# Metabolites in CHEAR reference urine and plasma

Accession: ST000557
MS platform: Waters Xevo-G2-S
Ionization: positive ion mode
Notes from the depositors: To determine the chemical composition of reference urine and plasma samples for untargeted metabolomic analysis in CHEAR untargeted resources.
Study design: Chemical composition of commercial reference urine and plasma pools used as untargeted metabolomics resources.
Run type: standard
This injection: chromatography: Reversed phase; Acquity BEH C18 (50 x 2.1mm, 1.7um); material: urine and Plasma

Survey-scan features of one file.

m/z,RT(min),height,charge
90.526,3.22,2.4e2,-
306.877,3.22,2.2e2,-
409.185,3.22,1.6e2,-
449.821,3.22,1.4e2,-
229.152,3.23,4.7e2,-
156.967,3.23,3.8e2,-
331.882,3.23,2.7e2,-
151.033,3.23,2.4e2,-
408.815,3.23,1.3e2,-
143.976,3.23,1.1e2,-
284.910,3.25,2.9e2,-
149.950,3.25,2.8e2,-
408.844,3.25,1.8e2,-
186.978,3.27,5.2e2,-
437.247,3.27,4.5e2,-
172.960,3.27,3.4e2,-
236.948,3.27,3.2e2,-
174.961,3.27,2.2e2,-
370.833,3.27,2.1e2,-
199.988,3.27,1.9e2,-
261.134,3.27,1.7e2,-
98.986,3.27,1.6e2,-
219.986,3.28,4.4e2,-
159.959,3.28,4.1e2,-
182.949,3.28,1.4e2,-
200.982,3.30,3.4e2,-
159.968,3.30,2.6e2,-
184.114,3.30,1.9e2,-
131.534,3.30,1.7e2,-
237.055,3.30,1.3e2,-
128.952,3.30,1.2e2,-
392.847,3.30,1.1e2,-
158.000,3.32,5.1e2,-
306.894,3.32,4.8e2,-
205.953,3.32,4.6e2,-
316.913,3.32,2.3e2,-
144.984,3.32,2.1e2,-
337.106,3.33,2.9e2,-
255.943,3.33,2.9e2,-
261.130,3.33,2.8e2,-
102.028,3.33,1.8e2,-
494.826,3.33,1.7e2,-
513.823,3.33,1.3e2,-
138.993,3.35,5.3e2,-
184.959,3.35,3.2e2,-
290.042,3.35,3.1e2,-
224.134,3.35,2.4e2,-
275.057,3.35,1.8e2,-
279.089,3.37,4.7e2,-
304.890,3.37,4.1e2,-
141.989,3.37,3.8e2,-
288.928,3.37,3.0e2,-
98.982,3.37,2.4e2,-
292.019,3.37,2.1e2,-
388.253,3.37,2.1e2,-
181.988,3.37,1.6e2,-
205.968,3.38,4.4e2,-
284.908,3.38,3.7e2,-
184.973,3.38,3.6e2,-
288.911,3.38,3.4e2,-
171.994,3.38,3.4e2,-
492.300,3.38,3.0e2,-
111.518,3.38,1.6e2,-
229.141,3.40,4.2e2,1
205.973,3.40,3.0e2,-
219.979,3.40,2.8e2,-
305.886,3.40,2.5e2,-
494.804,3.40,1.8e2,-
389.843,3.40,1.4e2,-
339.881,3.40,9.6e1,-
158.005,3.42,4.3e2,-
156.960,3.42,3.7e2,-
177.973,3.42,2.5e2,-
190.976,3.42,2.4e2,-
293.845,3.42,1.8e2,-
174.961,3.42,1.5e2,-
186.983,3.44,4.1e2,-
296.862,3.46,2.4e2,-
305.153,3.47,3.4e2,-
286.868,3.47,3.2e2,-
224.125,3.47,2.8e2,-
557.260,3.47,2.7e2,-
405.825,3.47,1.4e2,-
205.959,3.49,4.9e2,-
312.861,3.49,3.8e2,-
266.927,3.49,3.0e2,-
112.029,3.49,1.3e2,-
194.108,3.51,2.4e2,-
304.904,3.51,1.8e2,-
171.152,3.52,3.3e2,-
110.023,3.52,2.6e2,-
104.104,3.52,2.5e2,-
261.135,3.52,1.9e2,-
349.185,3.52,1.5e2,-
303.862,3.54,3.7e2,-
172.979,3.54,2.5e2,-
96.961,3.54,2.0e2,-
157.079,3.54,1.9e2,-
81.523,3.54,1.3e2,-
236.946,3.56,4.1e2,-
504.321,3.56,3.4e2,-
303.903,3.56,2.4e2,-
201.977,3.56,2.1e2,-
176.952,3.56,1.6e2,-
229.148,3.58,5.2e2,-
258.889,3.58,4.2e2,-
138.983,3.58,3.5e2,-
312.854,3.58,3.2e2,-
90.522,3.58,3.0e2,-
312.001,3.58,2.3e2,-
390.829,3.58,1.9e2,-
279.910,3.58,1.5e2,-
253.072,3.59,4.2e2,-
237.041,3.59,3.1e2,-
284.896,3.59,2.7e2,-
200.986,3.59,2.6e2,-
305.150,3.59,2.2e2,-
111.522,3.59,1.8e2,-
168.015,3.59,1.7e2,-
267.942,3.59,1.1e2,-
174.957,3.61,3.4e2,-
131.536,3.61,2.4e2,-
90.528,3.61,1.6e2,-
477.323,3.61,1.6e2,-
140.995,3.63,4.1e2,-
183.989,3.63,4.1e2,-
174.953,3.63,3.9e2,-
104.106,3.63,2.7e2,-
370.827,3.63,2.1e2,-
293.839,3.63,1.9e2,-
392.793,3.63,1.8e2,-
513.827,3.63,1.6e2,-
337.091,3.63,1.5e2,-
404.826,3.63,1.4e2,-
184.996,3.64,2.5e2,-
167.027,3.64,2.5e2,-
225.911,3.64,2.1e2,-
476.317,3.66,4.8e2,-
266.933,3.66,3.5e2,-
284.911,3.66,3.2e2,-
293.864,3.66,2.8e2,-
279.082,3.66,2.7e2,-
171.989,3.66,2.3e2,-
144.978,3.66,1.7e2,-
253.084,3.66,1.3e2,-
179.014,3.68,3.3e2,-
194.114,3.68,3.0e2,-
186.014,3.68,2.6e2,-
392.804,3.68,2.1e2,-
322.870,3.68,1.9e2,-
142.988,3.68,1.4e2,-
301.905,3.68,1.3e2,-
219.991,3.69,4.7e2,-
135.998,3.69,3.2e2,-
305.155,3.69,2.5e2,-
229.156,3.69,2.3e2,-
200.992,3.69,2.1e2,-
99.511,3.69,1.6e2,-
205.954,3.71,4.5e2,-
149.954,3.71,3.8e2,-
423.811,3.71,2.1e2,-
278.885,3.71,2.1e2,-
274.065,3.73,3.2e2,-
288.919,3.73,2.8e2,-
199.990,3.73,2.6e2,-
156.970,3.73,2.3e2,-
291.029,3.73,1.5e2,-
255.944,3.75,3.8e2,-
181.985,3.75,2.4e2,-
143.994,3.75,1.3e2,-
349.170,3.75,1.2e2,-
286.869,3.77,4.0e2,-
282.910,3.77,1.6e2,-
118.084,3.78,4.8e2,-
177.971,3.78,4.7e2,-
237.044,3.78,3.6e2,-
140.998,3.78,2.9e2,-
171.995,3.78,2.8e2,-
306.877,3.78,2.7e2,-
306.905,3.78,2.3e2,-
255.953,3.78,2.0e2,-
306.897,3.80,4.6e2,-
331.883,3.82,4.4e2,-
194.118,3.82,3.1e2,-
303.901,3.82,3.1e2,-
312.861,3.82,2.4e2,-
494.822,3.82,2.2e2,-
267.942,3.82,2.1e2,-
184.961,3.82,1.5e2,-
279.090,3.83,5.0e2,-
392.819,3.83,3.1e2,-
274.034,3.83,3.0e2,-
278.896,3.83,2.9e2,-
158.008,3.83,2.5e2,-
224.125,3.83,2.4e2,-
171.998,3.83,2.2e2,-
171.987,3.83,2.1e2,-
157.081,3.83,1.8e2,-
111.519,3.83,1.2e2,-
237.040,3.85,3.1e2,-
